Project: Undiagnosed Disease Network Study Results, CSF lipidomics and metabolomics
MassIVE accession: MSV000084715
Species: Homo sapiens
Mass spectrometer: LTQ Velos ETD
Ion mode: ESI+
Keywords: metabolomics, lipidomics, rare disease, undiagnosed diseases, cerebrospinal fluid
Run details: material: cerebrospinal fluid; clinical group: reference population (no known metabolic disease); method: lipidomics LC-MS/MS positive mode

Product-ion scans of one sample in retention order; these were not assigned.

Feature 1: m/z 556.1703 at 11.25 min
207.0324/18%
209.0116/4%
223.0634/100%
225.0435/27%
266.9989/10%
281.0508/96%
285.0094/15%
297.0828/10%
299.0603/40%
355.0698/74%
371.1002/3%
538.3754/4%

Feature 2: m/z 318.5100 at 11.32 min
77.0782/27%
107.1412/12%
109.1425/5%
124.1334/28%
127.1394/100%
181.9037/8%
198.2424/5%
238.2829/8%
278.3488/15%

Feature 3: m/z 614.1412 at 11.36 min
415.3074/5%
431.1028/3%
505.2003/6%
579.0883/100%
595.3994/4%
597.0778/87%

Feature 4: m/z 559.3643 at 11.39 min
223.1565/40%
225.1638/38%
226.1932/20%
227.0989/20%
296.9195/12%
300.2618/16%
372.0771/59%
373.1096/71%
374.0753/100%
385.4265/13%
401.2654/15%
421.1549/21%
441.1210/18%
447.1942/16%
499.2918/42%
501.4347/26%
503.4899/65%
522.8911/25%
540.6977/27%
541.4577/95%
542.3131/32%
551.0277/20%

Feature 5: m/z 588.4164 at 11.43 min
269.1974/9%
305.1160/18%
379.0838/10%
416.4255/9%
493.1674/11%
501.3248/69%
502.4567/11%
503.2896/57%
528.4888/16%
529.3914/16%
530.4212/44%
531.3398/20%
531.9830/11%
532.9327/13%
552.1840/24%
558.0590/21%
568.8944/10%
569.6026/41%
570.6368/36%
571.4174/100%
579.0546/16%
588.4193/100%

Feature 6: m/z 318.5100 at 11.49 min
77.0799/11%
79.9877/4%
95.1197/100%
116.9854/5%
206.1034/6%
222.2784/11%
268.3283/6%
269.9702/8%
300.1636/15%

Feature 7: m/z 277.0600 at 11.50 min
122.0873/6%
133.1002/15%
151.0494/38%
152.8983/6%
155.1342/15%
157.0700/8%
171.1837/12%
172.1049/14%
183.1781/4%
185.1462/4%
189.0351/5%
203.1987/7%
217.0364/8%
218.1858/69%
219.1851/100%
221.1127/37%
233.1679/15%
235.2726/33%
241.1299/8%
245.1817/5%
259.1546/70%
260.2134/8%

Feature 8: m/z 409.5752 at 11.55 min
108.1285/6%
109.0801/100%
110.1047/3%
138.1088/9%

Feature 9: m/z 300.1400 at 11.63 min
171.0627/6%
183.8622/3%
200.7754/4%
215.0710/4%
240.1022/20%
241.0400/9%
241.8864/3%
243.1606/6%
244.2485/10%
245.2570/10%
254.2726/6%
258.1169/8%
258.9684/9%
264.1895/8%
281.2706/5%
282.2298/46%
283.2956/100%

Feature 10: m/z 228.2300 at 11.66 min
95.1278/11%
102.1127/22%
109.1357/17%
127.0079/6%
128.0581/3%
138.0867/7%
140.0462/10%
142.1407/9%
157.1612/6%
168.1319/21%
170.0416/16%
172.0082/22%
175.2140/30%
186.9191/22%
188.0210/7%
192.0978/13%
210.1389/70%
211.1510/100%
211.9495/5%

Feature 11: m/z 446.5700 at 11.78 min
104.0666/9%
105.0582/5%
128.0241/12%
147.1048/100%

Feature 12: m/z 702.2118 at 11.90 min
149.0446/12%
207.0324/5%
223.0634/28%
225.0423/6%
266.9985/17%
281.0506/33%
285.0095/20%
297.0823/3%
299.0604/11%
341.0173/39%
355.0696/100%
359.0282/21%
371.1010/6%
429.0882/14%

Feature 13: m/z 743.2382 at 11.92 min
299.0209/18%
385.0873/44%
448.2628/18%
459.1882/61%
460.2216/31%
521.1416/39%
525.3574/20%
623.3850/34%
625.3569/19%
631.1679/25%
642.4262/24%
654.6700/21%
657.8465/40%
658.7142/31%
666.9605/18%
675.1771/100%
682.4810/30%
683.3689/30%
685.2444/83%
686.4872/28%
687.2839/32%
725.4993/85%

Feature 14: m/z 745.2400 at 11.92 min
184.1528/8%
301.7945/7%
353.2054/7%
369.2478/8%
375.0388/46%
376.0346/8%
449.0920/24%
513.3483/10%
642.7499/11%
645.6990/10%
660.3039/10%
666.5317/13%
681.7139/11%
687.5724/30%
689.3967/100%
702.0430/7%
710.0634/8%
719.3993/8%
727.0346/8%
727.8586/21%
728.8491/12%
737.6142/12%

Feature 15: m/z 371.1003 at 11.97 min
111.0439/4%
129.0545/5%
149.0446/7%
266.9986/93%
268.9783/4%
281.0508/13%
285.0093/99%
299.0607/5%
339.0379/6%
355.0696/100%

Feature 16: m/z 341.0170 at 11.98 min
95.1310/3%
97.1167/5%
109.1276/5%
281.2173/4%
285.3116/9%
318.1822/3%
323.2055/4%
324.9858/100%
325.9601/44%
327.0339/7%

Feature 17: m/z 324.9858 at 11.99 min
109.1003/47%
114.1131/100%
115.0171/23%
206.9563/35%
219.1737/60%
225.2563/23%
265.1720/17%
266.2770/12%
268.0382/51%
279.0179/13%
283.0962/11%
307.1417/78%

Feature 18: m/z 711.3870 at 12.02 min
653.2883/100%

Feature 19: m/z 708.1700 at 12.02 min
673.2365/1%
708.1705/100%

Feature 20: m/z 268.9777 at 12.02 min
147.0187/1%
170.0653/1%
231.8848/1%
251.9655/2%
252.9642/3%
253.9570/1%
268.9793/100%

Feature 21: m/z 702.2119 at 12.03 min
149.0445/6%
207.0317/5%
223.0635/34%
225.0426/7%
266.9992/12%
281.0505/26%
285.0086/19%
299.0626/16%
341.0172/41%
355.0697/100%
359.0283/23%
371.1025/5%
429.0890/10%
431.4684/3%
636.4895/3%

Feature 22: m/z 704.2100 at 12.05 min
223.0740/10%
225.1015/12%
281.0349/4%
297.1442/10%
299.1334/9%
315.0608/4%
355.0402/9%
356.1136/8%
357.0981/11%
371.1055/22%
372.0885/12%
373.0821/27%
429.1156/14%
430.0688/12%
431.0365/26%
445.1437/25%
446.2283/19%
447.0759/50%
521.2067/5%
653.1610/5%
667.9379/7%
669.0954/100%

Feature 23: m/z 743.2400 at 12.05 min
290.0305/14%
298.9491/11%
353.9813/27%
447.1862/8%
467.2769/16%
521.1446/56%
523.9999/25%
562.0407/9%
564.5251/54%
585.0674/20%
611.4685/38%
659.4508/37%
661.3339/34%
663.8591/41%
675.3162/100%
685.3970/11%
699.8226/15%
700.7335/35%
701.7412/36%
709.9265/53%
711.2443/60%
725.5071/51%

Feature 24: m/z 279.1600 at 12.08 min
148.9864/24%
167.0032/10%
205.0496/100%

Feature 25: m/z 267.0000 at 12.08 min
250.9671/2%
266.9987/100%

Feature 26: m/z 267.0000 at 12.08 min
97.1237/16%
109.1005/17%
111.1281/32%
129.0618/30%
137.0243/11%
165.1173/10%
168.9937/13%
176.0465/24%
177.0094/44%
183.0033/6%
185.0641/9%
191.1622/15%
207.0150/50%
208.0316/5%
209.1574/16%
211.2238/69%
239.1361/100%
249.1658/82%
250.0445/25%
251.9835/12%
253.2473/6%
256.8929/6%

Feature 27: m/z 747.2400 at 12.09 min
184.0916/29%
375.1686/91%
376.0264/42%
377.1124/58%
385.2508/24%
450.2353/33%
451.0509/32%
467.0242/38%
481.2078/49%
525.0181/23%
530.2464/25%
549.7106/24%
624.9538/61%
653.0551/23%
661.6797/28%
663.2000/37%
687.4016/100%
690.2386/59%
710.2292/23%
711.5868/33%
728.4236/62%
729.3751/87%

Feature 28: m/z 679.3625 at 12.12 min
184.2312/6%
291.2700/10%
311.3635/7%
415.0662/5%
434.0021/6%
449.4832/9%
536.3573/6%
542.8746/6%
556.4818/5%
563.9304/12%
593.8715/7%
595.2672/14%
603.6659/5%
609.9221/9%
619.7034/10%
621.2878/20%
622.3295/6%
643.3032/5%
652.8069/5%
661.5785/61%
662.5314/100%
663.1425/9%

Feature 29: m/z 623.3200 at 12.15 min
147.1167/2%
148.1201/1%
189.1640/1%
190.1670/1%
239.0472/1%
244.9974/2%
247.0019/1%
279.1137/1%
295.1092/1%
296.1126/1%
321.0282/1%
322.0320/1%
377.0914/2%
378.0948/2%
379.0969/1%
433.1538/8%
434.1569/17%
435.1595/12%
510.1847/1%
566.2542/1%
567.2562/1%
623.3165/100%

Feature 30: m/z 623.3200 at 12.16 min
279.1124/5%
296.1156/6%
321.0525/5%
322.0287/5%
351.3400/5%
352.2298/7%
377.1131/10%
378.1358/13%
379.1286/6%
433.2148/51%
434.2057/100%
435.1646/62%
454.1318/8%
510.2191/19%
511.1835/20%
566.3530/25%
567.2840/56%
